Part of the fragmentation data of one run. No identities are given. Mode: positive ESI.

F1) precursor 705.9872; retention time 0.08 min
strong (>30%): 644.0067
medium (5-30%): 84.0820 164.9812 336.9771 602.0161 643.9048 645.0105 645.1090 659.9212

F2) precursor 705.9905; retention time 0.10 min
strong (>30%): 644.0096
medium (5-30%): 376.8073 452.8452 602.0099 622.0202 645.0064 646.0127
weak (<5%): 256.9247 314.8502 391.2413 550.1823 639.9791 643.8982 685.9891

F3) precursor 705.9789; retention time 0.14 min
strong (>30%): 644.0157
medium (5-30%): 84.0767 602.0127 603.0388 645.0069 646.0108 685.9837 687.9205 705.9861
weak (<5%): 420.0653 525.9600 542.8875

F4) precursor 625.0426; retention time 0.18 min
strong (>30%): 622.0279 623.0323
medium (5-30%): 540.0059
weak (<5%): 331.9566 351.9597 393.9689 413.9755 415.9745 455.9911 475.9952 477.9869 541.0112 558.0155 559.0163

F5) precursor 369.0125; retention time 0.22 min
strong (>30%): 191.0753
medium (5-30%): 164.9184 185.0565 192.0753 200.0402 203.0789 221.0756 253.0455 299.0311 314.1351 331.1566
weak (<5%): 111.0158 169.0949 353.1335

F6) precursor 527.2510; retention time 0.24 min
strong (>30%): 164.0291 177.0256 191.0750
medium (5-30%): 119.9998 130.0931 164.9245 169.0967 180.0022 192.0787 214.0010 219.0840 244.8698 306.9990 419.1331

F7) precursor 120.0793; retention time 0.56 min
strong (>30%): 91.0514 103.0517
medium (5-30%): 77.0351 92.0538 102.0460 104.0521 118.0627 120.0770
weak (<5%): 95.0490 101.9404 103.9563 105.0413 105.0585 117.0536

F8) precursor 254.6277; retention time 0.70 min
strong (>30%): 110.0698 195.1101
medium (5-30%): 84.0425 111.0821 125.0660 156.0771 166.0570 167.1169 181.1096 182.1036 196.1187 223.1515 227.1113 234.1232

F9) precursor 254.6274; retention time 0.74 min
strong (>30%): 110.0690 195.1095
medium (5-30%): 83.0668 86.0891 96.0392 97.0872 110.1061 111.0756 121.0779 122.0767 125.0655 138.0654 177.0495 227.1139

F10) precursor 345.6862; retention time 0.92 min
strong (>30%): 129.1001 130.0844 147.1108 157.0954 173.1274 183.1118 201.1224 262.1374
medium (5-30%): 84.0788 86.0943 128.1046 185.0544 226.1176 244.1282

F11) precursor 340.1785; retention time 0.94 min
strong (>30%): 110.0690 155.0905 249.0972 266.1228 288.1081 305.1353 323.1443
medium (5-30%): 130.0469 147.0742 221.1022 244.1284 248.1128 260.1133 287.1241

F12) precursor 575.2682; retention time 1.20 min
strong (>30%): 133.0586 244.0917 373.1337
medium (5-30%): 129.0632 197.1265 198.0864 215.1376 216.0968 226.0808 227.1003 241.0800 243.1317 356.1080 486.2186

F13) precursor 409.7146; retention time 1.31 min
strong (>30%): 129.1010 195.1091 240.1337
medium (5-30%): 84.0410 84.0774 106.0470 110.0687 120.0795 188.0694 201.1215 222.1206 258.1379 264.1674 339.2065

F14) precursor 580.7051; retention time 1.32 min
strong (>30%): 201.1215
medium (5-30%): 110.0700 130.0481 141.1022 147.0734 156.1003 183.1466 185.0539 202.1239 227.0651 229.1151 245.0763 254.1130 262.1014

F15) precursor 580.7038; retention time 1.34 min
strong (>30%): 201.1216
medium (5-30%): 102.0520 130.0474 147.0744 185.0548 199.0688 202.1266 211.1411 227.0625 229.1155 245.0780 249.0879 262.1049 426.1604

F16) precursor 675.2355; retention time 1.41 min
strong (>30%): 332.1263
medium (5-30%): 157.0874 185.0807 227.0528 235.0797 245.0639 314.1161 333.1281
weak (<5%): 185.1227 199.0576 217.0692 235.0097 344.1317 431.1939

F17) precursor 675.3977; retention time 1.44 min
strong (>30%): 332.0702 332.1757
medium (5-30%): 157.0569 157.1143 185.0503 185.1099 217.1123 235.0341 235.0668 235.1183 245.0194 245.1013 333.0733 333.1794

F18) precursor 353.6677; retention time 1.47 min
strong (>30%): 104.0504 127.0846 130.0818 147.1110 199.0656 245.0717 260.1922
medium (5-30%): 84.0781 129.0996 175.0879 181.0551 201.1225 227.0583 233.0896

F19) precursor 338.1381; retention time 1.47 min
strong (>30%): 84.0417 102.0521 130.0455 148.0571 181.0573 199.0677 217.0788 227.0630 245.0723
medium (5-30%): 139.0848 155.0798 157.0922 173.0884 187.1040

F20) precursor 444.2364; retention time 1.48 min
strong (>30%): 147.0733 244.1256
medium (5-30%): 130.0469 166.0501 173.1249 199.1063 227.0998 245.1208 263.1013
weak (<5%): 86.0929 157.1317 169.1289 174.1285 231.0930

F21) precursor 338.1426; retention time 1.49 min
strong (>30%): 84.0427 102.0522 130.0476 181.0595 199.0697 217.0796 227.0645 245.0741
medium (5-30%): 110.0678 148.0583 155.0789 157.0943 173.0898 187.1066

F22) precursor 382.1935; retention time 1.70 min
strong (>30%): 110.0686 176.0805 221.1031 249.0966
medium (5-30%): 110.0339 129.1049 164.1080 166.0579 176.0522 197.1296 204.0741 207.1472 222.1005 250.0973

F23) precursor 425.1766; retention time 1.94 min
strong (>30%): 203.1007 231.0966 245.0751 346.1240
medium (5-30%): 84.0427 102.0528 134.0432 140.0692 185.0895 217.0805 227.0656 232.0988 251.1362 328.1147

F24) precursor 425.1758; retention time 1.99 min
strong (>30%): 134.0426 203.1018 227.0626 231.0958 245.0746 251.1368 346.1237
medium (5-30%): 84.0423 102.0538 140.0684 168.0619 185.0883 199.0682 217.0806

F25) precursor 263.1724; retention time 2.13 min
strong (>30%): 107.0483 130.0853 136.0730 147.1108 244.1644
medium (5-30%): 86.0934 98.0569 120.0780 129.1003 130.0602 157.1312 209.1284 226.1534 245.1682

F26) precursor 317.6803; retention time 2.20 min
strong (>30%): 129.0991 130.0467 136.0740 227.0987 244.1267
medium (5-30%): 84.0776 91.0519 119.0469 142.0827 147.0422 147.0735 210.1578 247.1467 256.1658

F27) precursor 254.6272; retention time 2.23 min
strong (>30%): 110.0688
medium (5-30%): 84.0429 86.0965 93.0439 111.0743 156.0749 178.1281 209.1015 227.1162
weak (<5%): 113.0698 136.0817 143.1157 223.1588 251.1449

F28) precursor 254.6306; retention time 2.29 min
strong (>30%): 110.0686
medium (5-30%): 103.0551 110.1144 111.0718 119.0473 137.0676 140.0821 166.0587 181.1013 195.1041 209.1031 227.1129 234.1234 245.1423

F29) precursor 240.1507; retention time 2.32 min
strong (>30%): 110.0690
medium (5-30%): 83.0572 95.0552 125.1073 157.0765 166.0595 178.1314 190.1328 234.1204 235.1148
weak (<5%): 81.0427 84.0428 111.0703 163.1229

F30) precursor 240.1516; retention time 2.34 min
strong (>30%): 110.0679
medium (5-30%): 81.0440 86.0939 93.0435 156.0730 166.0608 178.1310 179.1318 190.1340 234.1216 235.1186
weak (<5%): 110.0390 175.1101 223.1551

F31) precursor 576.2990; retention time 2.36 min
strong (>30%): 217.1162 266.1228 314.1683 363.1748
medium (5-30%): 110.0684 155.0904 229.1525 235.1167 259.1321 315.1656 419.7165 428.2108 500.2332 573.3126

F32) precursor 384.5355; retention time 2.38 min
strong (>30%): 110.0692 155.0913 235.1175 259.1331 266.1229 363.1749
medium (5-30%): 101.0689 183.1471 207.1228 217.1156 237.1232 249.0965 267.1258 315.1499

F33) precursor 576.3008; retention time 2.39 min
strong (>30%): 217.1164 235.1174 266.1231 314.1692 363.1757
medium (5-30%): 110.0696 155.0903 218.1203 229.1523 249.0975 259.1343 315.1564 500.2346 573.3102

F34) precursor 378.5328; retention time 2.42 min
strong (>30%): 136.0741 233.1264
medium (5-30%): 116.0678 120.0758 122.0713 129.1015 155.0751 156.0967 175.0863 176.0816 221.1017 234.1281 244.1654 266.1210

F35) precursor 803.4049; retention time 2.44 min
strong (>30%): 314.1694 576.3008 576.8027
medium (5-30%): 215.1384 217.1160 266.1246 315.1719 363.1753 419.7179 420.2201 573.3171 577.3017 577.8030 628.2974

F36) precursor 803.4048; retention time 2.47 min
strong (>30%): 314.1697 576.3005 576.8009
medium (5-30%): 215.1371 217.1163 266.1243 315.1717 363.1758 419.7177 420.2212 468.2482 573.3122 577.3027 628.2936

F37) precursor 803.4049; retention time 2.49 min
strong (>30%): 314.1695 576.2997 576.8016
medium (5-30%): 201.1198 215.1378 217.1169 266.1227 315.1717 363.1759 419.7181 420.2183 573.3132 577.3027 628.2975

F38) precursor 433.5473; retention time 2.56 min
strong (>30%): 110.0687 217.1167 221.1018 235.1166 266.1234 278.1412 285.0997 310.1403 332.6512 349.1617 363.1758 388.1675 388.6684 413.1595

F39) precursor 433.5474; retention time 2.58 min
strong (>30%): 110.0689 207.1233 217.1163 221.1008 235.1171 266.1234 278.1407 285.0996 310.1404 332.6518 349.1609 363.1777 388.1664 413.1590

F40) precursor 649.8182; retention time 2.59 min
strong (>30%): 217.1169 314.1687
medium (5-30%): 221.1013 235.1168 285.1009 315.1734 349.1592 363.1754 388.1678 388.6699 413.1565 493.2359 573.3137 649.8177

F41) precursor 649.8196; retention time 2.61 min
strong (>30%): 217.1167 314.1690
medium (5-30%): 221.1011 235.1179 285.0985 302.1510 315.1698 332.6504 363.1776 388.1694 413.1590 493.2374 647.2741 649.8197

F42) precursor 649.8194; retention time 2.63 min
strong (>30%): 199.1067 217.1166 314.1695 459.2407
medium (5-30%): 181.0953 221.1020 235.1163 285.1019 315.1726 332.6520 363.1724 388.1656 413.1574 460.2481

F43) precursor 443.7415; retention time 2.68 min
strong (>30%): 217.1163 235.1176 314.1693 363.1750
medium (5-30%): 110.0690 166.0606 207.1234 208.1071 236.1206 266.1230 276.1066 294.1198 339.2029 391.1709

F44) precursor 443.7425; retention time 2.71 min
strong (>30%): 167.0789 195.0728 203.1361 213.0847 217.1169 235.1170 241.0805 363.1756
medium (5-30%): 86.0944 110.0682 197.1247 266.1227 314.1709 391.1705

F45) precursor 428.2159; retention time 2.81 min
strong (>30%): 110.0689 217.1166 235.1174 266.1234 269.1055 302.1440 363.1766 380.1705 397.1643
medium (5-30%): 155.0912 166.0598 207.1229 241.1109 324.6545

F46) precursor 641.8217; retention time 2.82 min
strong (>30%): 217.1170 269.1061 314.1693
medium (5-30%): 218.1196 235.1183 266.1238 315.1723 363.1769 380.1701 380.6721 397.1660 485.2390 573.3149 641.8218

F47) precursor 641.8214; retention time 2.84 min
strong (>30%): 217.1171 269.1052 314.1696
medium (5-30%): 235.1176 266.1240 315.1720 363.1765 380.1694 380.6709 391.1715 397.1640 485.2393 573.3144 641.8157

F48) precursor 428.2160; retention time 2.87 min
strong (>30%): 110.0680 217.1174 235.1186 266.1223 269.1048 302.1418 324.6537 363.1798 380.1693 397.1633
medium (5-30%): 183.1490 197.1287 252.0783 380.6692

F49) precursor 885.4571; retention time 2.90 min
strong (>30%): 215.1387 385.2444
medium (5-30%): 216.1413 272.1612 386.2474
weak (<5%): 155.0798 169.1333 268.1661 273.1628 286.1747 339.2389 367.2343 387.2480 670.3448

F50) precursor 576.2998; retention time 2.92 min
strong (>30%): 217.1202 235.1181 266.1255 314.1726 363.1780 428.2141
medium (5-30%): 110.0683 120.0779 155.0909 226.1157 245.1305 315.1733 331.1636 419.7227

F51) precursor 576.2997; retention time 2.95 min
strong (>30%): 217.1176 235.1171 266.1241 314.1702 363.1762
medium (5-30%): 110.0693 155.0900 226.1180 245.1273 249.0983 259.1327 315.1607 331.1601 428.2107

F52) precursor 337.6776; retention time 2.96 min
strong (>30%): 130.0473 136.0732 143.1158 147.0741 233.1264 244.1271
medium (5-30%): 227.1005 234.1303 245.1301 261.1207
weak (<5%): 84.0425 137.0751 148.0782 171.1111

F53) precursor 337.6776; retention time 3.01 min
strong (>30%): 130.0477 136.0737 143.1157 147.0744 227.1009 233.1268 244.1272
medium (5-30%): 84.0413 115.0840 144.1178 171.1098 234.1299 245.1297 261.1216

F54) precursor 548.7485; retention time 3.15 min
strong (>30%): 229.1530 241.0796
medium (5-30%): 101.0686 183.1473 195.0744 213.0865 226.0809 230.1561 240.0965 243.1077 244.0914 258.1070 337.1145 369.1393

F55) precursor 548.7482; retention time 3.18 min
strong (>30%): 183.1472 211.1436 229.1523 300.1898
medium (5-30%): 101.0690 159.0901 171.0739 184.1480 219.0738 227.1032 229.1199 233.1257 241.0777 247.0730

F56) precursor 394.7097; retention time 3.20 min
strong (>30%): 112.0851 197.1283 241.1281 258.1545 269.1225 286.1506 371.2376
medium (5-30%): 86.0940 102.0536 132.0988 183.1483 227.1020 229.1539 243.1328

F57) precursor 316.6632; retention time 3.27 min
strong (>30%): 110.0683 127.0842 129.0995 130.0629 188.0688 302.1481
medium (5-30%): 84.0774 86.0935 120.0784 144.0774 146.0574 159.0900 189.0719 205.0960

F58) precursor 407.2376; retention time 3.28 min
strong (>30%): 215.1359 262.1377 359.1895
medium (5-30%): 86.0858 86.1024 129.0968 130.0867 147.1070 213.0870 226.1190 243.1309 244.1279 341.1841 360.1926

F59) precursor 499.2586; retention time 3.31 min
strong (>30%): 217.1168 314.1693 346.1504 363.1764 446.2142 474.2088
medium (5-30%): 110.0693 155.0894 191.0799 209.0900 266.1236 318.1564 364.1821 475.2102

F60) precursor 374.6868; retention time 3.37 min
strong (>30%): 147.1105 167.0792 185.0899 217.1318 244.1630
medium (5-30%): 120.0781 122.0576 129.0999 130.0842 140.0683 226.1534 233.0931 245.1271 245.1662

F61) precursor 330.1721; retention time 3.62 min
strong (>30%): 120.0789 143.1158 171.1106 217.1313 225.0974 245.1127
medium (5-30%): 130.0482 141.0997 148.0588 169.0957 218.1337 227.0999 246.1145 268.1631

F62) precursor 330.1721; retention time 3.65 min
strong (>30%): 120.0786 143.1156 217.1320 245.1126
medium (5-30%): 110.0687 130.0466 141.1002 169.0960 171.1117 218.1333 225.0960 227.0994 246.1156 268.1642

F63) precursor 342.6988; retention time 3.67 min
strong (>30%): 215.1373 243.1322
medium (5-30%): 86.0936 102.0528 183.1472 197.1280 213.0851 216.1408 230.1119 244.1362
weak (<5%): 133.0601 170.1146 211.1422 214.0877

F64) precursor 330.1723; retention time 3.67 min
strong (>30%): 120.0788 141.0992 143.1152 171.1106 217.1317 245.1127
medium (5-30%): 116.0677 130.0480 169.0947 169.1307 174.1255 218.1335 225.0964 227.1027

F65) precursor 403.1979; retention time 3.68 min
strong (>30%): 120.0785 195.1111 206.0979 212.1383 226.1164 251.1195 279.1136 323.1667
medium (5-30%): 118.0840 129.0991 130.0630 159.1111 198.1226 205.1178

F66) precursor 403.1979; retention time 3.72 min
strong (>30%): 195.1116 206.0990 212.1371 226.1167 251.1200 279.1158 323.1706
medium (5-30%): 104.0511 115.0837 120.0780 126.0529 198.1213 205.1184 252.1226

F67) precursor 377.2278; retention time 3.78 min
strong (>30%): 147.0753 157.0589 167.0793 173.1259 184.1068 201.1223 212.1018 229.1542 244.1284 309.1433
medium (5-30%): 183.1467 195.0745 203.0644 211.1412

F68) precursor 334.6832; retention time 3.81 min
strong (>30%): 156.0998 167.0793 201.1214 212.1011 229.1531
medium (5-30%): 86.0941 125.0688 141.0997 183.1479 184.1053 195.0741 202.1243 239.1372 309.1437

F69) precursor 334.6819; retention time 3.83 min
strong (>30%): 156.1010 167.0804 201.1217 212.1007 229.1529
medium (5-30%): 86.0960 125.0700 141.1004 183.1486 184.1051 195.0747 202.1255 239.1394 309.1439

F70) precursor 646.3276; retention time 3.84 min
strong (>30%): 217.1350 340.1308 425.2191
medium (5-30%): 104.0507 181.0945 199.1060 209.0908 227.1009 229.0990 341.1333 358.1404 447.2214 453.2134 471.2251

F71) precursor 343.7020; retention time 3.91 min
strong (>30%): 112.0849 169.1067 186.1336 197.1013 214.1282 229.1531
medium (5-30%): 120.0790 127.0846 140.0804 155.0807 157.1065 215.1315 217.1319 311.1823

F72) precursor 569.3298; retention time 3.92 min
strong (>30%): 169.1308 197.1265 226.1166 262.1387 359.1903 468.2444 519.7930
medium (5-30%): 115.0842 147.1097 198.1231 213.0852 230.1107 243.1323 339.2000

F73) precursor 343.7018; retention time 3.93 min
strong (>30%): 112.0846 169.1069 186.1333 197.1015 214.1282
medium (5-30%): 127.0840 154.0956 155.0796 157.1066 170.1078 215.1308 217.1329 229.1532 311.1821

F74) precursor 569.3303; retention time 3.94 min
strong (>30%): 226.1173 230.1121 468.2443
medium (5-30%): 198.1227 213.0857 231.1153 339.2006 469.2485
weak (<5%): 129.1001 133.0589 169.1318 243.1347 340.2045 440.2499

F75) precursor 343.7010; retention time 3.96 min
strong (>30%): 112.0849 155.0800 169.1073 186.1331 197.1021 214.1286 229.1528
medium (5-30%): 110.0688 127.0854 156.0777 157.1062 164.0800 217.1315 311.1806

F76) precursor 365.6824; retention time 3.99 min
strong (>30%): 147.1104 167.0794 217.1310 244.1636
medium (5-30%): 120.0779 122.0568 129.1003 130.0836 168.0824 209.1257 218.1360 226.1527 245.1262 245.1664

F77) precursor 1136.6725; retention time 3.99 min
strong (>30%): 1136.6682
medium (5-30%): 468.2437 581.3293 680.3987 730.3608 808.4926 907.5596 908.5643
weak (<5%): 226.1172 339.2026 681.4001 809.4969 909.5036 909.5648

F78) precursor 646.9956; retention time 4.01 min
strong (>30%): 226.1167 266.1227 331.1600 363.1769 419.7191 428.2118 616.8304
medium (5-30%): 120.0784 235.1176 278.1502 296.1588 323.1708 395.2262 429.2157

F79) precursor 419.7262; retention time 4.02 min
strong (>30%): 155.0797 183.1473 213.0854 217.1320 230.1120 245.1272 252.1330 337.2213
medium (5-30%): 120.0781 127.0844 218.1348 240.1693 365.2171 399.2007

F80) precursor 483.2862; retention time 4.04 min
strong (>30%): 211.1427 215.1376
medium (5-30%): 86.0944 126.0525 183.1469 195.1102 216.1393 230.1126 294.1793 308.1959 365.2185 391.2341 409.2424 426.2670

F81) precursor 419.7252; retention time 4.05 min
strong (>30%): 155.0795 183.1474 213.0853 217.1316 230.1119 245.1266 337.2216
medium (5-30%): 120.0788 127.0843 156.0824 240.1691 252.1322 365.2166 399.2006

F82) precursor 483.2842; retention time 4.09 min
strong (>30%): 183.1469 211.1420 215.1365
medium (5-30%): 195.1118 216.1398 230.1103 268.1631 294.1785 308.1943 312.1909 313.1492 391.2318 409.2401 426.2705

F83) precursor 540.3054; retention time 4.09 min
strong (>30%): 200.1370 215.1366
medium (5-30%): 141.1000 155.1152 183.1105 183.1474 195.1102 211.1424 216.1395 228.1330 308.1947 391.2308 409.2427 537.2993

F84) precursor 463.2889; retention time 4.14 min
strong (>30%): 226.1171 339.1989
medium (5-30%): 84.0789 86.0946 110.0684 115.0836 129.1018 183.1481 197.1294 198.1219 217.1320 227.1205 440.2503 453.2783

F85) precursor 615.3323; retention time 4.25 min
strong (>30%): 136.0737 155.0802 183.1478 217.1317 235.1423 244.1282 245.1264 337.2213 341.1804 359.1909 365.2169
medium (5-30%): 230.1112 263.1374 362.2024

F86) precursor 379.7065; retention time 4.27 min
strong (>30%): 199.1066 217.1315 227.1010 245.1263
medium (5-30%): 118.0837 120.0777 143.1155 169.0946 171.1110 183.1120 218.1361 229.1165 268.1646 344.1805

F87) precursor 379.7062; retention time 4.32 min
strong (>30%): 199.1059 217.1320 227.1017 245.1261
medium (5-30%): 120.0785 141.1004 143.1163 169.0958 171.1110 183.1108 218.1349 229.1164 268.1634 344.1807

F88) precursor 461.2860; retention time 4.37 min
strong (>30%): 110.0689 120.0789 183.1486 217.1333 223.1520 229.1507 235.0787 251.1481 372.1415
medium (5-30%): 116.0685 169.1326 245.1260 284.1256 344.1389

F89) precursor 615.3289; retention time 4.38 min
strong (>30%): 136.0733 197.1273 217.1324 225.1222 235.1412 241.0800 243.1323 244.1283 245.1256 259.0899 337.2220 354.1640 359.1913 365.2172

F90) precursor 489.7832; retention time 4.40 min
strong (>30%): 173.1263 226.1176 229.1534 326.2057 340.1595
medium (5-30%): 198.1223 227.1173 230.1553 243.1086 327.2083 341.1632 425.2480 437.2117 453.2441

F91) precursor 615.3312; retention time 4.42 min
strong (>30%): 136.0733 183.1473 217.1316 235.1421 262.1385 337.2217 359.1909 365.2152
medium (5-30%): 155.0792 245.1277 252.1334 263.1389 360.1943 609.3351

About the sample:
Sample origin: Staphylococcus aureus
MS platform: impact
Sample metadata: medium: CA-MHB; time: 1.0 h; strain: LAC; method: positive polarity, MS2
Title: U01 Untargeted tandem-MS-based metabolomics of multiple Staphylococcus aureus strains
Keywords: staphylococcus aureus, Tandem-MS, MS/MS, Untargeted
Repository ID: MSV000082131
